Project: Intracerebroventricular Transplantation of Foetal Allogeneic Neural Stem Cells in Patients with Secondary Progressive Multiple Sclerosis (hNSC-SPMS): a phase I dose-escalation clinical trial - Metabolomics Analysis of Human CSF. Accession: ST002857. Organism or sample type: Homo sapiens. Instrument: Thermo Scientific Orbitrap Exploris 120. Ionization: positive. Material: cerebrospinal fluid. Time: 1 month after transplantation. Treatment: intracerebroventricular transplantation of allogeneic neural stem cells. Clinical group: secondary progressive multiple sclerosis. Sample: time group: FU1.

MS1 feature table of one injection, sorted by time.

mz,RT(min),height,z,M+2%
277.2374,2.37,4.1e5,-,-
294.2639,2.37,3.7e5,-,-
85.0762,2.37,3.4e5,-,-
83.0605,2.37,2.5e5,-,-
211.1094,2.37,1.3e5,-,-
128.1184,2.37,1.1e5,-,-
87.0918,2.37,1.1e5,-,-
126.1027,2.37,1.0e5,-,-
111.0919,2.37,7.7e4,-,-
97.0762,2.37,6.3e4,-,-
153.1135,2.37,5.6e4,-,-
289.1540,2.38,6.9e5,1,-
113.0711,2.38,4.0e5,-,-
124.0871,2.38,3.4e5,-,-
249.1851,2.38,2.0e5,-,-
330.1805,2.38,9.6e4,-,-
745.1545,2.38,7.8e4,-,-
163.0978,2.38,6.7e4,-,-
101.0711,2.38,5.8e4,-,-
762.1809,2.38,5.7e4,1,-
112.0871,2.38,5.7e4,-,-
241.1774,2.38,8.4e5,-,-
123.9645,2.38,5.2e5,-,-
235.1693,2.38,4.5e5,-,-
219.1955,2.38,2.7e5,-,-
123.0792,2.38,1.1e5,-,-
233.2111,2.38,7.6e4,-,-
593.1580,2.38,6.7e4,1,-
559.1317,2.38,3.0e5,-,-
487.0921,2.38,2.9e5,-,-
355.2844,2.38,2.7e5,-,-
381.2613,2.38,1.2e5,-,-
278.2478,2.38,5.5e4,-,-
577.1059,2.38,5.5e4,-,-
335.2193,2.38,5.5e4,-,-
296.2585,2.39,7.5e5,1,-
357.3001,2.39,3.7e5,-,-
390.2980,2.39,3.3e5,1,-
204.1383,2.39,1.6e5,-,-
375.3106,2.39,6.0e4,-,-
465.2800,2.39,9.2e4,-,-
339.2894,2.39,9.2e4,-,-
392.3137,2.39,8.0e4,1,-
417.3453,2.40,7.4e5,1,-
365.1360,2.40,2.5e5,1,-
459.3558,2.40,9.6e4,-,-
167.0554,2.40,6.9e5,-,-
158.9641,2.40,5.9e5,-,-
298.0818,2.40,5.7e5,1,12
135.0029,2.40,4.7e5,-,-
850.5550,2.40,4.6e5,1,12
406.1385,2.40,4.3e5,1,18
362.9265,2.40,4.1e5,1,-
816.5881,2.40,3.9e5,1,-
443.0312,2.40,3.4e5,1,16
790.5727,2.40,3.3e5,1,-
190.0714,2.40,2.7e5,-,-
876.5706,2.40,2.6e5,1,15
415.0869,2.40,2.5e5,-,-
780.5521,2.40,2.2e5,1,-
270.9777,2.40,2.0e5,-,-
741.1957,2.40,1.9e5,-,-
294.9390,2.40,1.7e5,-,-
856.5834,2.40,1.5e5,1,-
766.5729,2.40,1.3e5,-,-
764.5570,2.40,1.2e5,1,-
900.5705,2.40,1.1e5,1,-
874.5548,2.40,1.0e5,1,-
835.6679,2.40,9.4e4,1,-
465.0134,2.40,9.4e4,-,-
427.0677,2.40,9.2e4,-,-
217.1046,2.40,8.5e4,-,-
216.9227,2.40,8.3e4,-,-
756.5518,2.40,7.5e4,-,-
555.0795,2.40,7.3e4,-,-
375.0952,2.40,6.9e4,-,-
858.5989,2.40,6.8e4,1,-
792.5904,2.40,6.7e4,-,-
918.5421,2.40,6.6e4,-,-
807.6355,2.40,5.7e4,-,-
793.5902,2.40,5.5e4,-,-
944.5571,2.40,5.3e4,-,-
834.6549,2.40,5.0e4,-,-
149.0449,2.41,4.9e5,-,-
299.0793,2.41,4.3e5,-,-
168.0550,2.41,9.9e4,-,-
396.0702,2.41,7.1e4,-,-
393.1057,2.41,6.3e4,-,-
355.2844,2.41,7.2e5,1,-
373.2948,2.41,3.1e5,-,-
390.3216,2.41,1.8e5,-,-
463.2645,2.41,1.7e5,-,-
282.2792,2.41,6.2e4,-,-
383.2041,2.42,7.5e5,1,-
87.0918,2.42,2.0e5,-,-
361.2223,2.42,9.9e4,-,-
399.2507,2.42,7.2e5,-,-
239.0949,2.42,3.6e5,-,-
111.0204,2.42,2.3e5,-,-
239.6645,2.42,1.8e5,-,-
